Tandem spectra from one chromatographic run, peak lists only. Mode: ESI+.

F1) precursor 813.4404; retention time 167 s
{"mzs": [528.299,312.176,813.441,597.324,217.094,318.150,244.107,496.272,383.182,211.118,284.107,529.304,183.119,397.199,294.164,313.180,598.327,468.278],
 "intensities": [100,94,80,59,55,53,47,39,36,35,30,28,23,21,21,20,18,15]}

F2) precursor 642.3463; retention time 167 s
{"mzs": [473.223,472.235,226.095,227.079,356.135,355.150,199.080,455.207,198.096,229.131,229.095,474.224,70.013,357.162,143.083,358.150,115.046,201.096],
 "intensities": [100,97,94,65,45,44,34,26,25,25,24,20,18,16,14,14,14,14]}

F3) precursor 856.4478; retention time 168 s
{"mzs": [643.331,284.106,397.199,644.333,496.272,856.448,369.202,398.202,610.319,186.095,285.109,645.337,497.275,709.391,468.276,497.232,214.093,229.131],
 "intensities": [100,54,51,35,26,19,19,11,11,8,7,7,7,7,6,6,6,5]}

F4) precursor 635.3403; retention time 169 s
{"mzs": [314.156,217.093,215.114,243.112,315.159,197.101,259.072,372.165,86.049,70.013,296.144,102.011,132.064,354.154,225.100,391.224,419.221,427.247],
 "intensities": [100,36,21,19,17,8,8,8,7,7,6,6,6,6,5,5,5,5]}

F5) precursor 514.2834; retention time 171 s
{"mzs": [229.131,159.044,187.042,230.134,70.013,72.030,183.119,86.049],
 "intensities": [100,16,13,12,11,5,4,2]}

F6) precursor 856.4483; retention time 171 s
{"mzs": [643.331,284.106,397.198,644.334,496.272,369.201,856.447,398.203,610.320,645.336,541.295,611.306,285.110,497.274,468.275,330.189,155.048,186.095],
 "intensities": [100,51,50,35,25,17,15,9,8,8,8,8,7,7,6,6,6,5]}

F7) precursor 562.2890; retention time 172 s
{"mzs": [229.131,185.063,230.134,203.076,104.009,175.077,360.183,130.048,70.013,316.117,157.064,141.030,186.066],
 "intensities": [100,21,14,13,12,11,8,6,5,5,2,2,2]}

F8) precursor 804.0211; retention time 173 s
{"mzs": [120.041,276.116,165.070,804.020,110.030,253.108,771.357,116.029,771.696,259.086,101.027,771.025,474.192,328.111,345.138,229.132,257.104,244.108],
 "intensities": [100,78,72,69,44,38,34,31,29,29,24,22,21,21,18,17,16,16]}

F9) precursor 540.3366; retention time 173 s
{"mzs": [427.248,183.120,211.118,330.189,428.251,308.181,540.336,86.049,70.013,126.016,195.085,233.127,312.177,184.123,331.192,212.121,98.015,429.254],
 "intensities": [100,45,45,31,23,16,10,10,10,9,7,7,6,6,6,6,5,4]}

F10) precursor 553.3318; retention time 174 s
{"mzs": [229.131,212.077,553.332,440.244,325.173,211.118,309.130,230.134,183.120,343.185,326.159,70.013,184.079,195.049,267.115,167.050,308.146,213.079],
 "intensities": [100,40,29,22,21,16,15,14,13,12,9,9,9,7,7,6,6,5]}

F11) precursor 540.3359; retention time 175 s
{"mzs": [427.247,183.120,211.118,330.189,428.250,308.181,70.013,86.049,126.015,540.335,195.084,212.121,233.126,331.192,98.015,184.123,312.175,326.193],
 "intensities": [100,48,47,30,26,14,11,11,10,9,8,7,6,6,6,6,6,4]}

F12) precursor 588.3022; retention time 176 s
{"mzs": [263.119,169.102,197.101,326.157,166.054,209.066,588.302,181.068,264.123,70.013,327.160,374.160,170.105,392.172,198.104,120.041,199.080,298.160],
 "intensities": [100,100,76,62,34,26,20,20,18,14,13,12,11,10,10,9,5,5]}

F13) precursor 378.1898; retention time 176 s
{"mzs": [229.131,212.078,86.049,167.049,70.013,184.079,157.027,203.040,309.130,175.041,195.048,316.135,115.045,201.097,125.032,183.120,131.044,300.103],
 "intensities": [100,83,55,52,51,37,31,28,28,25,17,16,13,11,11,11,10,10]}

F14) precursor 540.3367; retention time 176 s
{"mzs": [427.247,183.120,211.119,330.188,428.251,308.181,86.049,70.013,540.338,126.016,233.126,195.085,212.122,331.192,184.123,312.177,98.015,429.253],
 "intensities": [100,46,45,32,25,15,11,10,9,7,7,7,6,6,6,5,5,3]}

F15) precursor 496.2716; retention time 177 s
{"mzs": [183.120,266.094,351.190,70.013,120.041,346.174,227.079,229.089,199.081,228.080,121.044,200.084,183.048,345.171,352.192,238.096,230.097,247.109],
 "intensities": [100,90,86,49,38,35,24,23,22,22,21,19,17,16,15,13,13,13]}

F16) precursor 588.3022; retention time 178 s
{"mzs": [169.102,477.190,197.101,263.119,350.193,326.157,328.209,338.122,344.168,166.054,70.013,209.066,237.099,478.194,378.117,170.105,493.156,588.302],
 "intensities": [100,65,58,53,33,30,28,22,17,16,16,15,14,14,13,11,11,11]}

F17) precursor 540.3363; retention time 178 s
{"mzs": [427.247,211.118,183.120,330.188,428.250,308.182,86.049,70.013,540.338,126.015,233.126,212.121,184.123,98.015,195.086,312.176,331.191,429.254],
 "intensities": [100,50,44,34,25,14,14,11,10,8,7,6,6,6,6,6,5,4]}

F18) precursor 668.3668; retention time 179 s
{"mzs": [229.131,555.311,212.077,440.243,556.312,183.119,211.119,458.254,308.180,248.103,230.136,201.097,184.078,70.013,169.102,441.246,343.184,195.047],
 "intensities": [100,62,48,43,21,21,20,14,13,12,12,11,11,10,10,10,8,7]}

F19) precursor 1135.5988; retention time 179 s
{"mzs": [328.209,437.196,568.296,409.199,338.121,569.299,169.102,329.212,438.198,197.101,550.285,410.202,570.300,339.123,439.201,551.289],
 "intensities": [100,65,63,32,24,20,19,17,15,11,9,7,4,4,3,2]}

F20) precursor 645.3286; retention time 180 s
{"mzs": [340.119,217.111,425.214,358.131,199.080,104.009,209.066,227.079,645.330,341.122,229.077,288.174,181.068,86.049,453.211,471.221,201.079,245.109],
 "intensities": [100,36,33,27,27,26,23,22,20,19,17,13,13,13,12,12,9,8]}

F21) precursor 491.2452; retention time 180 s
{"mzs": [344.169,227.079,199.081,120.041,229.095,217.109,245.106,70.013,247.107,491.248,183.084,345.173,228.083,326.158,374.160,200.082,102.011,86.048],
 "intensities": [100,91,75,61,57,41,30,27,20,18,17,17,14,14,13,8,7,6]}

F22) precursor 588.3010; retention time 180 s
{"mzs": [344.169,227.079,217.109,199.080,229.094,345.172,245.106,477.191,169.102,247.108,70.013,588.302,491.247,326.157,350.192,228.082,197.101,218.112],
 "intensities": [100,51,32,30,20,17,17,15,12,12,11,10,10,8,8,7,5,5]}

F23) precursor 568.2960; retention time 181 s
{"mzs": [169.102,328.209,197.101,338.121,409.200,70.013,284.106,170.105,186.095,241.059,231.146,329.212,437.195,339.124,213.062,255.077,397.198,292.112],
 "intensities": [100,35,35,33,13,13,12,11,11,10,9,7,7,6,6,6,5,5]}

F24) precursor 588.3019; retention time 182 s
{"mzs": [344.169,227.079,199.081,217.109,229.094,345.171,245.105,247.107,588.301,70.013,491.245,477.190,228.082,326.157,169.102,120.040,218.111,350.194],
 "intensities": [100,52,33,33,22,20,18,13,11,11,9,8,7,7,7,6,5,5]}

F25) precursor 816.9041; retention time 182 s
{"mzs": [727.222,629.243,726.238,728.225,259.072,808.497,129.063,680.400,468.241,581.328,228.146,580.164,630.245,277.084,482.183,353.134,809.502,226.094],
 "intensities": [100,48,32,30,26,26,25,24,19,18,18,17,17,15,15,15,13,12]}

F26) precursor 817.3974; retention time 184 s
{"mzs": [727.223,629.242,728.225,808.498,817.397,129.064,680.401,259.072,630.244,468.240,482.183,581.327,228.147,580.165,768.408,353.132,277.084,809.501],
 "intensities": [100,57,30,21,19,19,18,17,17,15,14,14,13,13,12,12,11,10]}

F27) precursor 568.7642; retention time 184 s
{"mzs": [186.095,284.106,397.198,201.096,312.140,369.203,214.093,496.273,141.066,169.066,413.214,169.102,330.152,155.048,187.097,266.130,285.109,398.202],
 "intensities": [100,65,42,36,32,22,21,15,15,15,13,13,12,12,12,10,9,9]}

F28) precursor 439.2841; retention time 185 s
{"mzs": [183.120,211.119,116.030,229.131,70.013,86.049,184.123,212.122,324.214,326.193,439.285,126.016,98.015,325.217,327.195,230.135,155.121],
 "intensities": [100,89,19,16,15,13,13,12,11,11,6,5,4,3,3,2,2]}

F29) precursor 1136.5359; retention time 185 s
{"mzs": [923.420,1136.535,825.441,397.199,924.423,496.272,284.106,610.319,1038.557,826.446,709.390,925.425,186.095,659.341,625.322,1039.560,369.203,214.093],
 "intensities": [100,96,60,50,44,38,34,26,25,24,24,17,16,15,15,14,12,11]}

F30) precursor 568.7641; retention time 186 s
{"mzs": [186.095,284.107,397.199,201.096,312.139,214.094,169.102,496.270,413.214,369.201,328.210,155.047,169.066,141.066,187.097,197.100,330.151,285.110],
 "intensities": [100,71,39,34,23,22,20,18,17,17,16,15,15,13,12,12,11,11]}

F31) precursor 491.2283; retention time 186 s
{"mzs": [217.108,120.040,376.158,245.107,104.010,201.079,229.077,263.119,116.030,229.131,360.181,491.227,70.013,181.068,377.160,328.151,218.112,136.039],
 "intensities": [100,68,64,59,58,46,45,40,38,31,22,22,21,19,14,14,12,10]}

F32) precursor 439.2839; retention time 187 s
{"mzs": [183.120,211.119,116.030,70.013,229.131,86.049,184.123,326.194,212.122,324.213,439.285,126.015,98.015,169.101,120.041,255.148],
 "intensities": [100,86,21,19,17,15,11,10,10,9,5,5,4,3,2,2]}

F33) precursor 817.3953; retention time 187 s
{"mzs": [727.222,629.243,728.225,244.108,129.063,808.499,630.245,482.183,680.402,259.071,581.328,468.242,186.094,230.089,228.148,580.165,353.134,440.245],
 "intensities": [100,58,37,35,29,22,21,19,18,18,16,15,14,14,13,13,12,11]}

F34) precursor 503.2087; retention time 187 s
{"mzs": [229.074,184.047,183.062,230.077,188.042,130.027,185.049,156.047,257.071,199.080,146.025,283.127,159.059,120.041,328.150,255.129,211.061,311.125],
 "intensities": [100,51,16,16,10,9,7,5,4,4,3,3,3,3,3,2,2,2]}

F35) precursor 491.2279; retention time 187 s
{"mzs": [120.040,217.108,245.108,376.159,104.009,116.030,263.118,201.082,229.079,229.132,70.013,136.039,360.180,181.066,377.161,218.111,86.049,328.150],
 "intensities": [100,94,69,64,60,52,46,42,42,32,32,21,19,18,16,16,15,13]}

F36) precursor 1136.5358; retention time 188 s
{"mzs": [186.094,397.198,923.419,1136.536,284.105,230.090,825.441,496.272,924.422,610.317,201.097,214.092,625.321,244.108,427.247,229.131,826.448,1038.554],
 "intensities": [100,85,73,63,62,61,58,42,31,30,28,27,24,24,23,23,22,21]}

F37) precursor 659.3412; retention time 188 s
{"mzs": [344.169,227.079,169.065,659.342,199.080,141.066,345.172,120.041,229.094,316.150,491.245,245.106,217.108,70.013,298.139,247.108,413.207,228.082],
 "intensities": [100,46,38,29,21,19,18,14,13,12,12,11,9,8,7,6,5,5]}

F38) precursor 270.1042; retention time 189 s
{"mzs": [159.058,132.043,125.032,83.996,130.027,158.050,142.028,160.042,225.079,144.044,97.033,199.061,117.017,133.045,118.024,180.049,82.016,131.034],
 "intensities": [100,61,48,28,28,24,15,14,12,9,7,6,6,6,5,5,4,4]}

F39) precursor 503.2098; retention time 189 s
{"mzs": [229.074,184.046,183.062,120.041,230.081,86.049,188.042,130.027,475.210,215.113,392.132,166.055,185.050,199.081,159.059,257.071,227.042,231.088],
 "intensities": [100,54,20,16,15,12,12,11,10,8,7,7,7,6,4,4,4,4]}

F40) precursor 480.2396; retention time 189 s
{"mzs": [109.034,208.118,209.103,338.158,227.078,116.030,153.104,181.104,236.116,102.010,310.159,339.161,210.105,83.996,110.035,453.228,365.170,84.033],
 "intensities": [100,85,54,42,42,36,34,33,22,14,12,9,8,7,7,7,7,7]}

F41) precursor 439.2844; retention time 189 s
{"mzs": [183.119,211.119,128.069,116.030,229.131,86.049,70.013,120.041,227.078,326.195,169.103,184.122,208.071,230.117,110.029,321.167,197.100,126.015],
 "intensities": [100,98,53,35,29,27,22,18,16,16,15,14,13,13,12,11,10,10]}

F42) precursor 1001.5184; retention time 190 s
{"mzs": [1001.519,594.324,365.206,772.408,337.209,595.328,230.090,773.412,741.399,744.411,984.496,261.102,233.104,562.261,366.210,596.333,186.095,440.240],
 "intensities": [100,37,14,14,13,12,12,7,7,5,4,4,4,3,3,3,3,3]}

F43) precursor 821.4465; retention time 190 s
{"mzs": [215.114,437.196,409.199,169.102,272.142,550.284,338.121,385.235,607.311,438.200,581.365,155.048,230.089,229.131,86.049,197.100,186.095,410.201],
 "intensities": [100,90,54,47,44,43,41,29,24,23,22,22,17,16,15,15,15,14]}

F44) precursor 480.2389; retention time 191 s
{"mzs": [208.118,109.034,209.103,338.158,181.104,116.030,153.105,236.117,227.078,102.012,120.040,339.165,310.161,453.230,83.996,241.095,110.031,210.104],
 "intensities": [100,96,55,43,38,31,31,27,25,17,11,11,11,10,10,9,7,7]}

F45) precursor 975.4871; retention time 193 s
{"mzs": [975.486,650.280,860.422,622.285,509.196,651.284,600.351,229.131,326.193,211.118,485.283,861.423,275.131,601.352,206.066,623.287,503.223,134.035],
 "intensities": [100,83,39,35,34,32,30,24,22,17,17,16,14,11,11,11,10,10]}

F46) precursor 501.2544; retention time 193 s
{"mzs": [230.089,337.210,70.013,213.062,155.049,183.120,261.105,231.092,229.130,120.040,233.107,136.039,365.206,252.111,245.107,229.072,263.117,116.029],
 "intensities": [100,24,23,19,17,16,13,13,12,12,11,10,10,10,10,9,8,8]}

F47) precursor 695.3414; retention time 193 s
{"mzs": [374.160,227.078,695.342,473.234,326.157,245.107,217.107,445.237,229.132,244.109,120.041,223.084,548.268,474.238,375.164,620.310,70.013,592.311],
 "intensities": [100,81,76,63,50,49,37,36,32,29,26,24,18,17,16,14,13,12]}

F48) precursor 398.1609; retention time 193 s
{"mzs": [227.093,255.091,228.096,283.089,209.085,256.096,120.041,130.026,83.996,158.029,339.097,70.013,109.033,138.089,110.028,102.011,382.122],
 "intensities": [100,21,12,5,5,5,3,3,3,3,3,3,2,2,2,2,2]}

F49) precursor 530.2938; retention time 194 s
{"mzs": [229.131,155.048,127.048,230.134,70.013,284.121,120.041,302.133,156.051,376.212,183.120,274.136,217.108,128.051,399.193,245.107,530.295],
 "intensities": [100,52,33,13,10,8,7,5,5,3,3,3,3,3,2,2,2]}

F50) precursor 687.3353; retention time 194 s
{"mzs": [229.131,440.243,212.077,217.057,534.218,230.134,288.102,309.130,647.302,535.219,343.186,70.013,441.244,189.059,167.050,183.119,184.078,185.063],
 "intensities": [100,19,17,17,14,12,9,7,6,6,5,5,5,4,4,4,4,3]}

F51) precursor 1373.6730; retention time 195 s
{"mzs": [440.243,934.424,1373.673,229.131,935.429,821.338,441.244,916.414,553.334,212.078,534.218,936.432,906.431,647.303,1145.524,917.418,822.342,1086.558],
 "intensities": [100,94,81,48,45,28,22,18,16,14,13,13,13,13,13,9,8,8]}

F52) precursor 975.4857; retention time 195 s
{"mzs": [975.487,650.278,229.130,509.195,326.193,622.285,860.422,651.277,600.350,230.090,211.119,186.094,601.353,861.424,440.248,275.132,215.112,284.107],
 "intensities": [100,66,62,40,36,34,33,25,25,24,20,19,18,16,16,16,15,14]}

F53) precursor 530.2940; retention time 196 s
{"mzs": [229.131,155.048,127.048,230.134,70.013,120.040,284.121,302.133,156.051,183.120,376.211,217.109,274.136,399.195,245.105,128.051],
 "intensities": [100,55,37,17,12,7,7,5,5,4,4,3,3,2,2,2]}

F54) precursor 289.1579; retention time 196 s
{"mzs": [146.010,99.011,163.039,145.026,118.009,99.995,144.103,147.012,117.026,127.995,81.981,73.973,100.014,127.072,109.058,144.012,200.082,145.108],
 "intensities": [100,54,31,30,22,8,7,6,5,5,5,4,3,3,2,2,2,2]}

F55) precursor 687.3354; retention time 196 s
{"mzs": [229.131,440.243,217.057,534.215,212.077,230.134,288.102,647.305,86.048,309.129,189.059,183.121,185.063,343.183,441.247,70.013,167.049,684.340],
 "intensities": [100,23,22,14,13,12,8,7,6,6,6,6,5,5,5,5,4,4]}

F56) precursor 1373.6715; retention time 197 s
{"mzs": [934.424,440.243,1373.670,229.130,935.424,212.076,230.088,916.410,186.095,821.340,441.244,534.217,936.436,553.334,647.308,906.429,1145.523,1086.556],
 "intensities": [100,91,69,47,36,21,20,19,19,18,17,16,12,12,11,10,9,8]}

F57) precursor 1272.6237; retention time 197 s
{"mzs": [440.243,229.131,833.373,1272.621,834.375,441.246,186.095,212.078,230.090,647.305,534.217,720.289,214.093,815.360,284.104,805.378,230.133,553.328],
 "intensities": [100,45,45,30,23,22,20,19,15,13,12,11,9,9,8,8,7,7]}

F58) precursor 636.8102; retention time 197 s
{"mzs": [229.131,374.159,227.080,217.107,491.247,326.157,70.012,212.077,534.216,245.108,116.029,230.134,473.237,309.128,183.119,120.040,440.245,427.249],
 "intensities": [100,28,24,23,22,18,17,16,16,15,14,13,11,11,11,11,11,11]}

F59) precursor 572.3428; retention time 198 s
{"mzs": [473.271,376.213,169.102,197.101,474.273,217.109,245.106,279.152,70.013,360.180,572.343,120.040,126.016,377.217,342.172,195.085,475.275,294.164],
 "intensities": [100,39,39,39,35,23,20,17,13,10,9,8,8,7,6,6,6,6]}

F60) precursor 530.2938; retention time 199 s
{"mzs": [229.130,155.048,127.048,70.014,479.245,230.133,207.121,120.041,480.246,136.038,284.118,263.117,245.106,110.028,267.115,86.048,129.065,364.176],
 "intensities": [100,54,27,20,20,15,15,11,11,9,8,8,7,7,7,7,7,7]}

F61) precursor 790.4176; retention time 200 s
{"mzs": [383.219,790.418,229.131,286.158,261.103,384.222,233.105,530.295,408.183,120.041,155.048,136.039,245.107,230.135,217.108,627.351,562.264,70.013],
 "intensities": [100,85,54,28,22,21,16,15,10,10,10,8,8,7,7,6,6,6]}

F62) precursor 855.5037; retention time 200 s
{"mzs": [360.180,496.308,397.235,361.182,855.504,298.160,263.119,497.311,398.238,459.254,468.311,478.297,296.180,369.238,197.101,395.255,593.362,199.080],
 "intensities": [100,40,38,23,18,17,13,11,7,7,7,6,5,5,5,4,3,3]}

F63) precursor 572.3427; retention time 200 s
{"mzs": [473.270,197.101,376.212,474.274,169.102,217.108,245.107,70.013,360.180,279.152,377.215,126.016,229.132,572.343,120.040,195.084,342.167,187.078],
 "intensities": [100,41,41,38,34,26,23,21,13,12,12,12,12,11,10,9,9,8]}

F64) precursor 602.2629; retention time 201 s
{"mzs": [217.109,245.106,340.119,116.029,360.180,70.013,120.041,167.049,218.111,263.120,246.109,86.049,243.057,257.074,341.124,459.199,229.129,102.011],
 "intensities": [100,36,29,20,19,18,16,14,14,11,10,9,9,8,8,8,7,5]}

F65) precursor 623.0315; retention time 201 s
{"mzs": [623.033,540.003,477.985,558.016,475.988,393.959,455.981,413.966,201.096,344.134,415.967,541.007,331.938,351.949,217.057,229.095,116.029,457.975],
 "intensities": [100,90,31,27,20,17,17,12,12,11,10,8,7,6,6,6,6,6]}

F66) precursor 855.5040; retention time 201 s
{"mzs": [360.180,496.308,397.235,361.183,298.159,855.505,263.119,497.312,398.238,468.312,197.101,369.239,296.180,459.254,478.297,199.080,395.255,593.366],
 "intensities": [100,39,36,22,20,16,15,10,8,7,6,6,6,5,4,4,4,3]}

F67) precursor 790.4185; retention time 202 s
{"mzs": [383.218,790.419,229.131,286.158,384.222,261.102,233.105,530.297,155.048,408.183,120.040,136.039,230.135,627.351,562.265,390.168,245.105,505.239],
 "intensities": [100,84,57,28,25,21,18,16,12,11,10,9,8,8,8,7,7,6]}

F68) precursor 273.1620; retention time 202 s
{"mzs": [130.012,83.996,144.102,147.040,129.027,83.012,131.015,101.028,127.074,156.011,199.003,156.044,84.981,111.052,102.012,210.100,98.930,85.999],
 "intensities": [100,65,21,18,14,10,8,7,6,3,3,3,3,3,3,3,2,2]}

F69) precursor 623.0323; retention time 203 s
{"mzs": [623.032,540.003,477.983,558.013,475.988,393.961,415.965,455.980,413.967,541.009,331.940,217.056,116.029,289.926,457.977,110.029,351.949,189.059],
 "intensities": [100,80,29,26,16,15,13,12,11,10,8,7,7,5,5,5,4,4]}

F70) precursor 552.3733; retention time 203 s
{"mzs": [229.131,211.118,183.119,230.135,324.214,552.373,70.013,212.122,86.049,342.225,439.284,306.202,184.123,126.015,325.220],
 "intensities": [100,49,35,12,12,11,9,7,6,5,4,4,3,3,2]}

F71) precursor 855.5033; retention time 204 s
{"mzs": [360.180,496.308,397.235,361.182,298.159,855.504,263.119,497.310,398.239,197.101,369.237,459.254,296.181,468.314,478.298,199.080,395.257,229.132],
 "intensities": [100,36,36,21,17,15,14,12,8,6,6,6,5,5,5,5,3,3]}

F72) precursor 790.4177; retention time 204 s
{"mzs": [383.218,790.417,229.131,286.158,384.223,233.103,261.103,530.295,136.038,408.182,245.107,155.048,562.265,120.040,230.134,505.239,252.115,217.107],
 "intensities": [100,71,59,26,21,18,17,14,9,9,8,8,7,7,7,6,6,6]}

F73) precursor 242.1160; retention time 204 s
{"mzs": [98.930,116.945,134.959,152.973,87.992,194.988,84.033,102.926,110.030,157.982,206.042,176.980],
 "intensities": [100,76,37,15,9,8,6,6,5,5,5,5]}

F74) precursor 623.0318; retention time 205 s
{"mzs": [623.032,540.003,477.984,558.014,475.990,393.961,455.979,415.965,413.968,541.005,351.948,331.939,457.978,289.925],
 "intensities": [100,84,32,29,19,18,14,12,8,8,7,7,5,4]}

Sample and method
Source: Pseudomonas fluorescens
MS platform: impact HD
Preparation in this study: Culture extracts by C18 SPE, resuspended in 80% methanol with amitriptyline standard; UltiMate 3000 UPLC, Kinetex C18 column (50x2.1 mm), Maxis Q-TOF, ESI positive, 5-100% acetonitrile gradient.
Extract: water
Setting: growth temperature 28 C
Strain: DSM 106121
Medium: DSMZ medium 535
Dataset: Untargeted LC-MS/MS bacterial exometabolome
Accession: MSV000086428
